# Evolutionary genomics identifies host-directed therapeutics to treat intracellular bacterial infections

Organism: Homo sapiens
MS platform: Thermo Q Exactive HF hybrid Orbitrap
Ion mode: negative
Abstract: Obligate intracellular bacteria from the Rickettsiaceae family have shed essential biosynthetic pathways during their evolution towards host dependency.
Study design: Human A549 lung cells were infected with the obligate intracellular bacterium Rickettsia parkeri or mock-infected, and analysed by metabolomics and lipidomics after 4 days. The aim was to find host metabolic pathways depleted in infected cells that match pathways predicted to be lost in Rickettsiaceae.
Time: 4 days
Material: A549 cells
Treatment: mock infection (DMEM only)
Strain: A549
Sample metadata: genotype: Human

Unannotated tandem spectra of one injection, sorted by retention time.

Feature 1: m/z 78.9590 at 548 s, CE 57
62.9640 1
78.9590 100

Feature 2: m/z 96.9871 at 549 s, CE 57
78.9590 100

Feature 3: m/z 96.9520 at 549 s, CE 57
78.9591 100

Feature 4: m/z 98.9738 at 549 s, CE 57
78.9591 36
80.9633 100
98.9739 18

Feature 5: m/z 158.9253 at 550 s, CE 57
78.9590 100
158.9253 78

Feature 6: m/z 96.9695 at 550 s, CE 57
78.9590 100
96.9696 13

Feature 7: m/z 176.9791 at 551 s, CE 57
78.9590 100
158.9253 13

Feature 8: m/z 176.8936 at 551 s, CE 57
78.9590 100
158.9253 17

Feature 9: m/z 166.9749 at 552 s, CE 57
78.9590 100

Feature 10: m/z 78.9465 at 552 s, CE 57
62.9640 100

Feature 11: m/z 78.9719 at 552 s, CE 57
62.9641 100

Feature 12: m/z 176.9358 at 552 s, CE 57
78.9590 100
158.9253 14
176.9359 14

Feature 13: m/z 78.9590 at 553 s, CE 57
62.9640 1
78.9590 100

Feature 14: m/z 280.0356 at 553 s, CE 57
78.9590 75
96.9696 100

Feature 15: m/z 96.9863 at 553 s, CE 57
78.9590 100

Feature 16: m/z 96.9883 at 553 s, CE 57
78.9590 100

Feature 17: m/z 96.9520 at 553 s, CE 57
78.9590 100

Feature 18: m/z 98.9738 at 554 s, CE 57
78.9591 37
80.9633 100
98.9739 17

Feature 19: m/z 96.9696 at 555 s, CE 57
78.9590 100
96.9696 13

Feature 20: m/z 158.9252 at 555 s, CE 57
78.9590 100
158.9253 77

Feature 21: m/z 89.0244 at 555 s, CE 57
89.0245 100

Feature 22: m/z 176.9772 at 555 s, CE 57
78.9590 100
158.9253 16

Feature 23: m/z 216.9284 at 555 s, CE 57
78.9591 100
96.9696 89
101.1326 1
198.9178 15
216.9282 2

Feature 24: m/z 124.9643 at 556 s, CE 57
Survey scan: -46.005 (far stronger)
62.3252 18
72.7247 16
74.8736 17
78.9590 100
91.6980 15

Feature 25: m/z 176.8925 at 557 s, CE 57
78.9590 100
158.9254 16

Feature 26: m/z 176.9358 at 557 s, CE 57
78.9591 100
158.9254 17
176.9359 18

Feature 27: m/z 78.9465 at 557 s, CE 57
62.9641 100

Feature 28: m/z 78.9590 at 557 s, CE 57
62.9640 1
78.9590 100

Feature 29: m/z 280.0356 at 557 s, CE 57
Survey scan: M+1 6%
78.9590 79
96.9696 100

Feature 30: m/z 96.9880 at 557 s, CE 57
78.9590 100
